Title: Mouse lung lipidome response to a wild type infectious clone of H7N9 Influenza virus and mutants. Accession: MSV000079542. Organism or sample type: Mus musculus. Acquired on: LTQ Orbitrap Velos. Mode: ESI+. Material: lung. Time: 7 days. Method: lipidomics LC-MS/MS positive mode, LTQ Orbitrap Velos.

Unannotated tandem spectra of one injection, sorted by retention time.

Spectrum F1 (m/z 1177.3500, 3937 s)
# s > 30 %
238.0784 237.0777
# m 10–30 %
239.0742
# w ≤ 10 %
312.0966 311.0964 240.0754 224.0612 223.0620 163.0591 149.0441

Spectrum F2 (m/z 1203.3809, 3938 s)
# s > 30 %
1185.7579 1127.4388 1116.8483 1101.9343
# m 10–30 %
1159.9613 1105.0768 1064.2529 915.8258 902.7513 768.8022

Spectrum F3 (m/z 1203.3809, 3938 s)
# s > 30 %
1126.5067 1125.7983
# m 10–30 %
1186.2477 1185.5726 1161.3911
# w ≤ 10 %
1049.8154 781.7075 730.9600 666.8455 527.7635

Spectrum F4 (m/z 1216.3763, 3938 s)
# s > 30 %
1199.7990 1157.9846 1157.0607 1155.9937 1128.8281 823.7758
# m 10–30 %
1032.1349 775.6896 770.7518 689.8989

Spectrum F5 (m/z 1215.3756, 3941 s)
# s > 30 %
1206.6207 1198.2332 1197.2727 1185.7140 1156.6846 1155.5052 1134.4551 1071.5458 1065.1238 753.8035

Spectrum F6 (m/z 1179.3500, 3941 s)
# s > 30 %
239.0743 238.0781 237.0777
# m 10–30 %
240.0761
# w ≤ 10 %
312.0966 311.0957 225.0573 224.0634 223.0623 163.0594

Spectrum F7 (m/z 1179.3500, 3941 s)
# s > 30 %
1130.3878
# m 10–30 %
1129.5323
# w ≤ 10 %
1128.7081 908.3671 906.2614

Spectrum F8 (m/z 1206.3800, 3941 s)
# s > 30 %
1188.2511 1163.7048 1129.4734 1109.2778 1048.1555 994.9779 939.0560 704.6888 580.4146 578.5676

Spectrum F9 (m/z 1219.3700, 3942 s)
# s > 30 %
1203.0229 1202.2944 961.7709 935.6904 902.7684 897.7787 876.6036 762.7458 586.4355 542.4143

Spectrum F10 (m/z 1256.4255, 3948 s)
# s > 30 %
1239.1135 1214.1340 1199.1106 1197.2935 1178.3192 1140.1284 1000.9480 979.9244 941.4021 669.8537

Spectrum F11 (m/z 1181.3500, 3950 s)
# s > 30 %
1132.4019
# m 10–30 %
1131.6383
# w ≤ 10 %
1130.5852 910.4457 908.3790

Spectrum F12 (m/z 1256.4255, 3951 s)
# s > 30 %
1239.1646 1238.1901 1197.0865 1196.3434 940.4547
# m 10–30 %
1198.2030 999.9268 848.4192 838.7695 716.0215
